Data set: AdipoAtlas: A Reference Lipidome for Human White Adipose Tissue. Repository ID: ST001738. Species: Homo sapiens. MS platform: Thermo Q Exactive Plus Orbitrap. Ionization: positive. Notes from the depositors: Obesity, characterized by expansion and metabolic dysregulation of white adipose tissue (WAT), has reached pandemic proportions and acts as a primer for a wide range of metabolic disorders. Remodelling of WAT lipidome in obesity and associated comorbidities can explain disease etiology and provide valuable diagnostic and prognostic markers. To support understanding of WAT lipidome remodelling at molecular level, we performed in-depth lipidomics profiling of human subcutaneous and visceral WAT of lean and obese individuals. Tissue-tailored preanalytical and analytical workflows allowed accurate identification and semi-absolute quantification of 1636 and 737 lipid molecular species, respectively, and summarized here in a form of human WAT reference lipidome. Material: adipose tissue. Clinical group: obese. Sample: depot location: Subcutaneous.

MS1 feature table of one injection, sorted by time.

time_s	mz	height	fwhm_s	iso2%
256	186.995	1.4e6	7	-
256	202.975	7.6e5	6	-
256	222.005	6.4e5	8	-
256	654.430	6.4e5	5	-
256	434.202	6.0e5	6	-
256	680.395	5.9e5	4	-
256	384.204	4.8e5	5	-
257	158.973	1.8e6	2	-
257	253.264	1.5e6	4	-
257	222.055	9.0e5	8	-
257	845.414	7.6e5	8	-
257	166.052	4.8e5	9	-
258	740.464	2.5e6	4	9
258	493.248	2.1e6	5	-
258	745.419	2.0e6	5	-
258	829.440	1.7e6	6	10
258	568.406	7.7e5	6	-
259	165.114	3.1e6	7	-
259	158.027	2.9e6	2	-
259	167.093	1.4e6	15	-
259	824.485	1.3e6	4	-
259	175.098	1.2e6	6	-
259	325.228	8.6e5	2	-
259	156.077	8.0e5	14	-
260	161.082	2.0e6	4	-
260	200.093	5.2e5	11	-
261	212.074	2.2e6	6	-
261	199.999	3.8e6	6	-
261	151.098	3.2e6	2	-
261	183.062	2.9e6	6	-
261	158.973	2.3e6	5	-
261	202.994	2.0e6	5	-
261	370.736	1.3e6	3	-
261	193.986	1.2e6	5	-
261	412.746	1.1e6	2	-
261	161.968	9.1e5	5	-
261	381.726	9.1e5	2	-
261	219.174	8.1e5	2	-
261	300.290	7.8e5	2	-
261	158.978	6.4e5	5	-
261	162.969	6.2e5	5	-
261	184.145	5.8e5	2	-
261	201.997	5.7e5	2	-
261	204.994	4.9e5	5	-
262	175.985	3.4e6	5	-
262	176.023	1.4e6	5	-
262	177.981	1.4e6	5	-
262	268.998	6.3e5	6	-
262	176.983	5.7e5	3	-
263	176.093	1.4e6	4	14
263	158.092	1.1e6	8	-
263	219.135	6.0e5	6	-
263	229.120	5.8e5	6	-
263	218.140	5.5e5	4	-
264	161.082	2.3e6	5	-
264	192.124	2.1e6	4	-
264	178.109	1.9e6	4	-
264	167.129	1.5e6	3	-
264	175.098	1.4e6	4	7
264	204.124	1.1e6	4	-
264	194.140	1.0e6	3	-
264	155.129	1.0e6	3	-
264	202.109	9.8e5	9	-
264	206.140	9.6e5	4	-
264	169.108	9.5e5	4	-
264	179.129	9.5e5	4	-
264	152.118	8.8e5	3	-
264	180.124	8.7e5	3	-
264	217.120	8.2e5	4	-
264	150.103	7.3e5	3	-
264	164.093	7.0e5	6	-
264	231.135	6.5e5	4	-
264	201.017	5.8e5	4	-
264	162.103	5.5e5	4	-
264	233.151	5.3e5	4	-
264	166.109	5.3e5	15	-
264	191.129	5.2e5	4	-
264	169.145	5.2e5	3	-
264	208.119	5.1e5	6	-
264	155.093	4.8e5	4	-
264	217.050	1.2e6	2	-
264	202.000	9.1e5	6	-
264	235.012	8.2e5	3	-
264	297.991	7.0e5	3	-
264	203.996	6.9e5	5	-
264	222.005	6.8e5	7	-
264	170.129	5.7e5	4	-
264	201.997	5.5e5	4	-
264	202.180	5.3e5	3	-
265	165.051	3.9e6	6	14
265	151.098	3.7e6	4	3
265	675.440	3.2e6	3	-
265	540.374	2.9e6	2	-
265	697.453	2.5e6	3	-
265	200.005	2.3e6	5	-
265	740.464	1.8e6	4	-
265	829.440	1.6e6	4	-
265	824.485	1.6e6	3	12
265	745.419	1.5e6	3	-
265	405.213	1.5e6	3	-
